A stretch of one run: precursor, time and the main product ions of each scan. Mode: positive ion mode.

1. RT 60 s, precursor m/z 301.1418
91.9305   0.02, 93.0578   0.03, 102.0922   0.03, 106.0657   0.07, 301.1421   1.00

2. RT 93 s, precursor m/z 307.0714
71.0500   0.29, 82.9900   0.49, 83.0499   0.36, 101.0603   0.19, 117.0105   0.17, 119.0707   0.25, 135.0209   0.13, 137.0811   0.05,
147.0209   0.06, 153.0314   0.10, 165.0314   0.17, 183.0420   1.00, 184.0455   0.04, 201.0526   0.67, 229.0029   0.38, 247.0135   0.38,
265.0240   0.39, 307.0708   0.03

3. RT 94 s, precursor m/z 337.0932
59.0613   1.00, 83.0498   0.08, 88.0644   0.02, 91.9300   0.03, 113.0005   0.16, 117.0106   0.03, 165.0314   0.06, 177.0432   0.02,
195.0422   0.03, 213.0525   0.27, 259.0134   0.11, 277.0240   0.34

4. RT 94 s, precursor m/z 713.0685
71.0378   0.23, 88.0643   0.22, 90.0612   0.05, 91.9310   0.13, 177.0438   0.89, 179.0410   1.00, 181.0382   0.24, 232.0436   0.05,
283.0501   0.32, 285.0475   0.92, 287.0438   0.51, 289.0418   0.05, 336.0545   0.19, 338.0504   0.56, 340.0482   0.50, 391.0539   0.11,
393.0510   0.15, 446.0529   0.04

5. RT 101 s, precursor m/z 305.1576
59.0612   0.01, 71.0500   0.01, 82.9899   0.03, 83.0499   0.04, 102.0920   0.02, 102.1283   0.01, 113.0603   0.05, 117.0105   0.05,
135.0208   0.01, 147.0209   0.02, 165.0314   0.08, 183.0421   0.31, 229.0029   0.22, 247.0135   0.42, 261.0294   0.01, 289.0252   0.02,
289.0607   0.09, 305.1576   1.00

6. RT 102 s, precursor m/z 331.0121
181.0762   0.04, 194.0841   0.05, 198.0923   0.09, 209.0706   0.04, 211.0857   0.04, 226.0871   0.20, 237.0659   0.07, 238.0734   0.06,
242.0816   0.11, 253.0739   0.16, 254.0815   0.37, 255.0791   0.06, 256.0975   0.10, 268.0971   0.17, 270.0765   1.00, 271.0792   0.11,
284.0917   0.05, 331.0109   0.04

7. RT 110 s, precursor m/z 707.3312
59.0613   0.14, 152.0711   0.04, 194.0819   0.07, 299.1387   0.07, 373.1399   0.19, 373.1779   0.03, 374.1415   0.02, 388.1637   0.20,
389.1703   0.03, 403.1871   1.00, 404.1921   0.14, 492.2140   0.25, 493.2173   0.03, 524.2416   0.22, 525.2441   0.04, 555.2550   0.04,
556.2645   0.05, 611.2488   0.09

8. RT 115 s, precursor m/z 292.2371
98.0971   0.02, 99.1005   0.02, 140.1437   0.66, 141.1472   1.00, 142.1508   0.42, 160.0758   0.02, 261.0874   0.03, 292.2373   0.08

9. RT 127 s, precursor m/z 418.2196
91.0549   0.03, 107.0861   0.03, 119.0860   1.00, 120.0893   0.70, 121.0926   0.19, 135.0807   0.04, 136.0841   0.02

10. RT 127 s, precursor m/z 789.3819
375.1786   0.10, 437.1943   1.00, 438.1974   0.16

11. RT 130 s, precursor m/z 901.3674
437.1944   0.11, 487.1629   1.00, 488.1664   0.13

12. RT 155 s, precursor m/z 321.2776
69.0706   0.02, 91.9325   0.02, 111.1171   0.03, 139.0730   0.03, 172.0890   0.13, 195.1389   0.05, 209.1514   1.00, 210.1542   0.07,
211.0965   0.02, 303.1358   0.03, 305.1332   0.06, 321.2768   0.64

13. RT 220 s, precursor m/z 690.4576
57.0707   0.02, 59.0613   0.14, 91.9311   0.10, 188.0839   0.03, 203.1073   0.17, 259.1696   1.00, 259.1973   0.02, 260.1736   0.13,
617.2000   0.02, 673.2687   0.02

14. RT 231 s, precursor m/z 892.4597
91.9299   0.24, 103.0396   1.00, 123.9988   0.04, 126.9973   0.05, 263.7119   0.05, 314.7791   0.06, 315.1281   0.78, 892.4528   0.31

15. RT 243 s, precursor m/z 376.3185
59.0612   0.30, 91.9330   0.06, 241.0401   0.02, 376.3186   1.00

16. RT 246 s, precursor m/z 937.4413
92.9842   0.04, 106.0369   0.05, 108.0104   0.05, 210.7625   0.05, 282.2765   0.05, 301.1410   0.99, 374.3957   0.05, 433.7896   0.05,
553.6349   0.05, 659.2883   1.00, 660.2886   0.31, 774.7825   0.05, 875.2238   0.06

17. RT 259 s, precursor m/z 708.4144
59.0612   0.02, 88.1128   1.00, 259.1701   0.02, 621.3178   0.02, 708.4160   0.17

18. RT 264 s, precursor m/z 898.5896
91.9314   0.13, 133.0652   0.48, 177.0912   1.00, 184.0740   0.10, 230.2474   0.05, 266.8519   0.04, 898.5895   0.10

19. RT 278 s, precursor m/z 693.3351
59.0613   1.00, 88.1125   0.02, 91.9318   0.07, 184.0749   0.02, 189.0321   0.03, 487.1602   0.06, 693.3282   0.40

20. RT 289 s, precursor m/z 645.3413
59.0612   0.18, 73.0291   0.02, 88.1126   0.02, 91.0550   0.04, 91.9315   0.11, 103.0392   0.02, 135.0804   0.03, 147.0807   1.00,
148.0847   0.06, 153.0914   0.14, 299.1658   0.10

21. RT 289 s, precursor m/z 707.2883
59.0613   0.11, 91.9286   0.07, 91.9346   0.04, 93.1146   0.02, 184.0734   0.22, 223.1519   0.03, 387.2961   0.03, 439.0544   0.02,
471.9034   0.03, 602.6577   0.02, 707.2892   1.00

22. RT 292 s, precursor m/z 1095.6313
91.9288   0.04, 184.0738   0.14, 427.3037   1.00, 428.3080   0.14, 691.3134   0.30, 692.3209   0.09

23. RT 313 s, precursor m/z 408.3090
81.0193   1.00, 94.0270   0.40, 108.0425   0.08, 122.0580   0.07, 136.0736   0.10, 150.0892   0.12, 164.1049   0.11, 178.1204   0.14,
192.1361   0.09, 206.1518   0.13, 221.1753   0.40, 222.1808   0.07, 236.1623   0.17, 250.1780   0.90, 251.1815   0.09, 266.1729   0.27,
362.3026   0.07, 406.2930   0.07

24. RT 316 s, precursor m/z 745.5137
56.9656   0.03, 59.0613   0.11, 131.0018   0.04, 149.0119   0.04, 295.1940   0.20, 313.2053   1.00, 314.2088   0.10, 331.2160   0.50,
332.2190   0.05, 336.2211   0.03, 369.2313   0.08, 387.2420   0.11, 415.2367   0.46, 416.2410   0.08, 607.4596   0.05, 625.4702   0.04,
699.5085   0.08

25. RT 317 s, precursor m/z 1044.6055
81.0193   0.46, 86.0972   0.24, 94.0269   0.22, 125.0001   0.17, 184.0737   1.00, 206.1517   0.12, 221.1752   0.45, 222.1806   0.11,
236.1623   0.21, 250.1780   0.92, 266.1729   0.43, 362.3047   0.16, 406.2907   0.13, 408.3090   0.31, 659.2874   0.36, 660.2885   0.12,
713.5125   0.17, 714.5154   0.11

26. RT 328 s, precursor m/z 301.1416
52.9085   0.02, 62.9734   0.02, 65.0412   0.02, 91.9324   0.10, 93.0581   0.03, 102.0918   0.05, 106.0659   0.13, 232.8191   0.03,
301.1420   1.00

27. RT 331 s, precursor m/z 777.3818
59.0613   0.16, 88.1128   1.00, 89.1160   0.11

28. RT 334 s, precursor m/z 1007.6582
86.0972   0.30, 91.9308   0.19, 104.1080   0.02, 124.9999   0.20, 132.9055   0.02, 184.0737   1.00, 185.0767   0.04, 725.6324   0.02,
753.5177   0.03, 1007.6551   0.03

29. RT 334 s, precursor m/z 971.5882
71.0739   0.02, 86.0972   0.15, 91.9312   0.05, 107.9567   0.04, 125.0002   0.07, 184.0736   0.60, 185.0781   0.03, 219.1755   0.03,
259.1684   0.03, 301.1779   0.04, 369.2050   0.04, 385.2010   0.03, 443.2416   0.04, 459.2381   0.02, 529.2768   0.07, 693.3979   0.07,
719.4114   0.03, 971.5872   1.00

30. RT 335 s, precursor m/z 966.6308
184.0736   0.08, 188.0835   0.04, 203.1069   0.19, 259.1694   1.00, 260.1727   0.12

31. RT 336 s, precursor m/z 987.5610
71.0739   0.01, 86.0972   0.15, 91.9314   0.06, 98.9852   0.01, 125.0005   0.09, 146.9829   0.01, 184.0737   0.59, 185.0778   0.02,
460.0109   0.01, 695.4896   0.02, 697.5004   0.02, 711.9684   0.01, 773.4366   0.02, 987.5627   1.00

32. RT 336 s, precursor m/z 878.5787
83.0499   0.35, 107.0497   0.53, 149.0600   0.26, 163.1120   1.00, 184.0736   0.34, 219.1746   0.46, 415.1762   0.68, 471.2383   0.49,
472.2401   0.11, 527.3022   0.59, 528.3055   0.13, 563.2327   0.13, 581.2387   0.12, 637.3024   0.21, 675.3582   0.12, 693.3640   0.24,
731.4041   0.12, 749.4266   0.11

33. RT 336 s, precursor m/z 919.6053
67.9303   0.03, 71.0739   0.03, 86.0973   0.27, 88.1129   0.04, 91.9325   0.14, 104.1079   0.04, 125.0003   0.14, 143.0231   0.03,
146.9822   0.05, 148.1129   0.04, 184.0738   1.00, 185.0768   0.04, 189.0307   0.04, 442.2543   0.03, 699.5138   0.05, 701.5325   0.31,
861.4866   0.04

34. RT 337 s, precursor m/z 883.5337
83.0500   0.01, 86.0972   0.14, 91.9320   0.06, 104.1080   0.02, 125.0002   0.05, 163.1124   0.04, 184.0738   0.61, 185.0774   0.02,
219.1746   0.22, 544.2764   0.01, 592.0943   0.02, 605.3492   0.02, 631.4927   0.02, 632.4956   0.02, 814.5677   0.02, 815.5595   0.05,
819.2593   0.01, 883.5339   1.00

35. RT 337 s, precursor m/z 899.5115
86.0971   0.23, 91.9288   0.05, 99.9468   0.03, 125.0001   0.12, 184.0735   1.00, 185.0776   0.07, 866.5668   0.02, 899.5086   0.75

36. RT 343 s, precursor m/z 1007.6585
86.0971   0.26, 91.9335   0.10, 106.8724   0.04, 125.0003   0.11, 135.9385   0.05, 184.0739   1.00, 198.0899   0.06, 209.2431   0.05,
298.0707   0.05, 447.1341   0.06, 713.7552   0.05, 856.0526   0.05, 880.3555   0.05

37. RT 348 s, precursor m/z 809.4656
59.0612   1.00, 91.9320   0.16, 184.0740   0.28, 198.8528   0.04, 265.8104   0.05, 280.6912   0.04, 378.9720   0.06, 409.9788   0.05,
568.5833   0.05, 649.8146   0.05, 649.9589   0.05, 809.4581   0.21

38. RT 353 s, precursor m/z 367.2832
88.1127   0.76, 91.9327   0.26, 168.0894   0.05, 213.0179   0.06, 367.2823   1.00

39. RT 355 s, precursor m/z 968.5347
71.0738   0.02, 86.0972   0.18, 91.9285   0.04, 91.9343   0.03, 125.0003   0.14, 184.0738   1.00, 968.5349   0.16

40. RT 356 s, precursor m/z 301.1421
66.9500   0.02, 91.9287   0.08, 91.9340   0.05, 102.0919   0.04, 106.0658   0.11, 133.0862   0.03, 227.9043   0.02, 301.1421   1.00

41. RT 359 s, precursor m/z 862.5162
60.0817   0.02, 86.0973   0.20, 91.9326   0.06, 125.0004   0.10, 184.0737   1.00, 862.5092   0.11

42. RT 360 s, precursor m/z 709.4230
59.0613   1.00, 66.0744   0.03, 73.0293   0.04, 86.0298   0.03, 88.1128   0.05, 91.9306   0.26, 155.2011   0.03, 184.0738   0.20,
197.0777   0.03, 248.0809   0.03

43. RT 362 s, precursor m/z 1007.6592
86.0973   0.24, 89.9596   0.06, 91.9307   0.08, 124.9998   0.22, 168.1174   0.06, 184.0736   1.00, 191.9259   0.06, 219.1009   0.07,
236.7936   0.07, 1007.6470   0.09

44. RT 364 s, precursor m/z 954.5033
71.0738   0.02, 86.0970   0.19, 104.1075   0.02, 124.9998   0.12, 184.0736   1.00, 185.0770   0.03, 917.5236   0.02

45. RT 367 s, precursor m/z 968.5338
86.0971   0.21, 125.0002   0.13, 184.0736   1.00, 185.0771   0.02, 968.5309   0.16

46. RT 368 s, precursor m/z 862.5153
60.0816   0.02, 86.0972   0.21, 91.9305   0.04, 125.0002   0.11, 184.0737   1.00, 185.0777   0.02, 862.5092   0.14

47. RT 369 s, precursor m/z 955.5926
86.0972   0.17, 91.9281   0.02, 91.9339   0.02, 125.0002   0.16, 184.0736   1.00, 185.0778   0.02, 219.1746   0.07, 955.5959   0.38

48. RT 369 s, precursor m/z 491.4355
59.0613   0.10, 88.1128   1.00, 89.1160   0.04, 102.1284   0.20

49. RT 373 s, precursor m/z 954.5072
86.0972   0.22, 91.9297   0.03, 125.0001   0.14, 184.0737   1.00, 185.0774   0.02, 954.5106   0.16

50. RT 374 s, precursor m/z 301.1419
55.0526   0.02, 84.0942   0.02, 91.9335   0.09, 96.0897   0.02, 102.0917   0.04, 106.0656   0.11, 301.1423   1.00

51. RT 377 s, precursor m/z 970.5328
71.0737   0.02, 86.0972   0.22, 125.0003   0.13, 184.0737   1.00, 185.0780   0.05, 970.5330   0.18

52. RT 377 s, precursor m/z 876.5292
78.8985   0.02, 86.0972   0.11, 88.1131   0.02, 91.9284   0.03, 124.9999   0.12, 169.9859   0.03, 171.9998   0.02, 184.0736   1.00,
185.0767   0.04, 322.9881   0.03, 391.9014   0.03, 402.7607   0.03, 408.0018   0.03, 876.5226   0.12

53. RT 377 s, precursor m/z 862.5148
60.0817   0.02, 86.0971   0.18, 125.0002   0.09, 184.0737   1.00, 185.0773   0.03, 862.5139   0.12

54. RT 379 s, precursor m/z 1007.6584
69.9684   0.04, 86.0971   0.28, 99.9515   0.05, 109.8509   0.05, 125.0004   0.10, 184.0737   1.00, 198.0887   0.05, 235.7702   0.04,
335.6852   0.04, 422.6738   0.05, 522.2379   0.05, 529.0569   0.05, 935.5089   0.07, 949.6184   0.05, 1007.6464   0.10

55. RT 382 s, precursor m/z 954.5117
71.0738   0.02, 86.0972   0.18, 125.0001   0.13, 184.0738   1.00, 954.5172   0.13

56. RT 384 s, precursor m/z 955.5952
86.0971   0.19, 91.9294   0.07, 125.0002   0.12, 184.0737   0.92, 185.0782   0.05, 219.1748   0.09, 301.1802   0.06, 369.2057   0.05,
443.2426   0.04, 677.4064   0.06, 703.4240   0.04, 955.5934   1.00

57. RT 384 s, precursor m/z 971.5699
86.0971   0.23, 91.9270   0.03, 91.9332   0.06, 125.0001   0.14, 184.0737   1.00, 185.0771   0.07, 897.5221   0.03, 971.5658   0.53

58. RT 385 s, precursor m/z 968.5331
86.0972   0.22, 104.1078   0.03, 125.0001   0.14, 184.0737   1.00, 185.0770   0.04, 259.1700   0.04, 968.5367   0.13

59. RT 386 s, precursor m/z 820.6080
59.0612   0.04, 60.0815   0.02, 86.0971   0.18, 91.9323   0.04, 125.0004   0.11, 184.0737   1.00, 185.0777   0.04, 784.5804   0.06,
802.5977   0.09

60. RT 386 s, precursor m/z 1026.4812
71.0737   0.02, 86.0971   0.26, 125.0002   0.13, 184.0736   1.00, 185.0768   0.02, 968.5098   0.02, 990.5074   0.03, 1026.4785   0.20

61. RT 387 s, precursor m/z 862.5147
60.0816   0.04, 86.0971   0.18, 125.0001   0.10, 184.0736   1.00, 862.5119   0.11

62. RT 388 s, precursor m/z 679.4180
59.0612   0.23, 88.1128   0.26, 91.9306   0.51, 291.9679   0.06, 679.4181   1.00

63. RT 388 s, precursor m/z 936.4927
86.0971   0.25, 91.9288   0.10, 125.0002   0.10, 184.0737   1.00, 936.4924   0.17

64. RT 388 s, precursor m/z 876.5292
86.0972   0.27, 88.1132   0.03, 91.9290   0.06, 91.9342   0.03, 125.0002   0.15, 184.0738   1.00, 198.0897   0.05, 653.6686   0.03,
876.5282   0.11

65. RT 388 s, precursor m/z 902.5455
86.0971   0.20, 91.9323   0.02, 125.0003   0.12, 184.0737   1.00, 185.0763   0.03, 342.3531   0.02, 902.5411   0.07

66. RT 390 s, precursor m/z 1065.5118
86.0972   0.17, 125.0004   0.09, 132.9052   1.00, 184.0737   0.60, 185.0774   0.05, 1065.5073   0.15

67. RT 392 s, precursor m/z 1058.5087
86.0972   0.24, 91.9304   0.02, 98.9847   0.04, 104.1078   0.04, 125.0002   0.16, 184.0737   1.00, 185.0773   0.05, 990.4898   0.02,
1022.5329   0.05, 1023.5162   0.02, 1058.5085   0.17

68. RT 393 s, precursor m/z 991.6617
71.0736   0.02, 86.0971   0.26, 91.9309   0.05, 125.0001   0.13, 146.9819   0.02, 184.0736   1.00, 185.0770   0.03, 699.5158   0.10,
700.5206   0.04, 954.5390   0.03, 955.5385   0.02, 956.5340   0.03

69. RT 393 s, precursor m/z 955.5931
86.0971   0.20, 91.9300   0.03, 125.0002   0.13, 184.0736   1.00, 185.0774   0.06, 219.1744   0.07, 301.1790   0.04, 369.2034   0.05,
443.2437   0.02, 677.4022   0.04, 703.4188   0.02, 955.5936   0.78

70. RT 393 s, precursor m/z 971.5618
71.0738   0.02, 86.0972   0.20, 125.0002   0.12, 184.0737   1.00, 185.0773   0.06, 971.5582   0.20

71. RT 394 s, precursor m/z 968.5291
86.0971   0.20, 125.0001   0.14, 184.0736   1.00, 185.0772   0.04, 259.1695   0.02, 932.5406   0.02, 968.5304   0.14

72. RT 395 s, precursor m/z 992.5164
71.0737   0.03, 86.0971   0.26, 98.9846   0.03, 125.0001   0.14, 146.9819   0.03, 184.0736   1.00, 185.0772   0.06, 699.5153   0.09,
700.5230   0.05, 955.5323   0.02, 956.5429   0.03, 992.5156   0.19

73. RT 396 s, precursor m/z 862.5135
60.0816   0.03, 86.0971   0.18, 125.0001   0.10, 184.0736   1.00, 185.0769   0.03, 862.5143   0.13

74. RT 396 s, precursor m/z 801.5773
131.0017   0.02, 149.0125   0.03, 323.2256   0.27, 324.2279   0.03, 341.2367   1.00, 342.2400   0.11, 359.2472   0.29, 360.2515   0.04,
364.2534   0.02, 397.2633   0.07, 415.2736   0.08, 443.2684   0.43, 444.2711   0.07, 663.5236   0.04, 681.5333   0.04, 755.5707   0.05

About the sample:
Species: Homo sapiens
Instrument: Q-Exactive
Preparation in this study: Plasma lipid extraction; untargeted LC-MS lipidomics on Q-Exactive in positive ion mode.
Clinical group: early-stage lung cancer
Material: plasma
Method: positive mode LC-MS, Q-Exactive
Project: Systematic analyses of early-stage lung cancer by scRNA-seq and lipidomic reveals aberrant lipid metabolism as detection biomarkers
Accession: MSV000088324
